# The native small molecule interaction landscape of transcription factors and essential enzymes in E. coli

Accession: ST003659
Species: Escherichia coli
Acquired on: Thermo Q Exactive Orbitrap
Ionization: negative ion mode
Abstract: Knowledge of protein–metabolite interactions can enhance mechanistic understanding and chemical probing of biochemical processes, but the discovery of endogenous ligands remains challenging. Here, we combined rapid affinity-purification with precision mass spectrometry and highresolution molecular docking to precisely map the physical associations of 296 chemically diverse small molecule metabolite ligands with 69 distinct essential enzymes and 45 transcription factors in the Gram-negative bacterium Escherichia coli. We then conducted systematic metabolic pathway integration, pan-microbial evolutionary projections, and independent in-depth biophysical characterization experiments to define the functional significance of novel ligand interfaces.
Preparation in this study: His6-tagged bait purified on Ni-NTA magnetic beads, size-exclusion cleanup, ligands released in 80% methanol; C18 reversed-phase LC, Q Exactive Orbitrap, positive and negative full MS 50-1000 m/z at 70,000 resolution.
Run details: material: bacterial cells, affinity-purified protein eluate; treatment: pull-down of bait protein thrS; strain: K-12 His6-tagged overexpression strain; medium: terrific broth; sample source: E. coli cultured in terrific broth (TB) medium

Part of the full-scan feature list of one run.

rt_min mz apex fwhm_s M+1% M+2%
4.81 234.932 1.6e4 14 - -
4.81 116.894 1.5e4 33 - -
4.81 149.096 1.5e4 23 - -
4.81 207.065 1.5e4 14 - -
4.83 149.063 2.9e4 193 - -
4.83 309.170 1.9e4 60 - -
4.85 196.061 2.9e4 52 - -
4.87 330.999 3.0e4 311 - -
4.87 133.065 1.8e4 27 - -
4.87 281.139 1.5e4 28 - -
4.92 271.155 1.6e4 36 - -
4.94 241.144 8.1e4 33 - -
4.94 109.028 2.0e4 133 - -
4.94 357.155 1.4e4 9 - -
4.96 327.145 1.8e4 34 - -
4.96 201.149 1.6e4 29 - -
4.96 341.288 1.3e4 9 - -
4.98 139.050 1.9e4 248 - -
4.98 201.039 1.9e4 26 - -
4.98 305.124 1.8e4 27 - -
4.98 180.998 1.6e4 29 - -
4.98 150.063 1.6e4 33 - -
4.98 227.986 1.5e4 13 - -
4.98 210.040 1.5e4 8 - -
4.98 211.060 1.5e4 11 - -
5.00 167.107 1.4e4 20 - -
5.00 221.117 1.3e4 13 - -
5.02 302.985 1.9e4 121 - -
5.02 281.160 1.8e4 11 - -
5.02 107.016 1.5e4 20 - -
5.04 297.170 2.2e4 51 - -
5.04 311.150 1.6e4 23 - -
5.07 345.155 2.3e4 105 - -
5.07 250.144 1.6e4 9 - -
5.07 212.092 1.4e4 13 - -
5.07 134.046 1.4e4 10 - -
5.09 155.030 4.1e4 9 - -
5.09 313.931 3.1e4 22 - -
5.09 271.191 3.0e4 8 - -
5.09 171.977 2.9e4 210 - -
5.09 195.050 2.7e4 122 - -
5.09 331.139 1.9e4 9 - -
5.09 330.308 1.8e4 197 - -
5.09 219.050 1.6e4 41 - -
5.09 251.128 1.5e4 14 - -
5.11 179.034 2.4e4 313 - -
5.11 341.160 1.9e4 36 - -
5.11 205.035 1.7e4 11 - -
5.11 257.066 1.5e4 6 - -
5.11 287.150 1.5e4 11 - -
5.11 132.065 1.4e4 11 - -
5.13 176.935 5.3e4 14 - -
5.13 166.992 2.3e4 9 - -
5.13 221.066 1.8e4 22 - -
5.13 244.985 1.7e4 9 - -
5.17 290.893 2.8e4 30 - -
5.17 158.992 2.3e4 65 - -
5.17 294.831 2.3e4 14 - -
5.17 351.860 1.9e4 18 - -
5.17 157.013 1.8e4 69 - -
5.17 270.215 1.7e4 20 - -
5.19 197.902 2.6e4 34 - -
5.19 218.851 2.2e4 11 - -
5.19 181.013 1.8e4 9 - -
5.19 317.124 1.4e4 14 - -
5.21 240.087 5.0e4 16 - -
5.21 256.846 4.5e4 23 - -
5.21 214.859 3.2e4 24 - -
5.21 283.191 1.9e4 209 - -
5.21 343.176 1.7e4 30 - -
5.21 1381.968 1.6e4 22 - -
5.21 167.107 1.3e4 10 - -
5.23 217.853 7.2e4 27 - -
5.23 278.828 1.9e4 22 - -
5.23 387.202 1.8e4 22 - -
5.23 154.964 1.6e4 8 - -
5.23 179.019 1.6e4 10 - -
5.28 176.894 2.8e4 46 - -
5.28 134.067 2.6e4 20 - -
5.28 242.103 1.8e4 17 - -
5.28 340.794 1.7e4 22 - -
5.28 338.795 1.6e4 14 - -
5.28 228.160 1.6e4 24 - -
5.28 259.154 1.3e4 9 - -
5.30 196.909 6.4e4 109 - -
5.30 401.327 2.6e4 314 - -
5.30 300.810 1.8e4 19 - -
5.30 285.170 1.5e4 33 - -
5.32 144.102 2.2e4 11 - -
5.32 269.077 1.9e4 16 - -
5.32 281.139 1.7e4 36 - -
5.32 162.981 1.6e4 11 - -
5.32 196.024 1.6e4 8 - -
5.36 204.946 6.4e4 6 - -
5.36 156.920 5.9e4 89 - -
5.38 163.087 3.2e4 337 - -
5.40 138.909 2.2e4 62 - -
5.40 223.097 1.9e4 129 - -
5.40 187.115 1.8e4 20 - -
5.40 241.870 1.8e4 38 - -
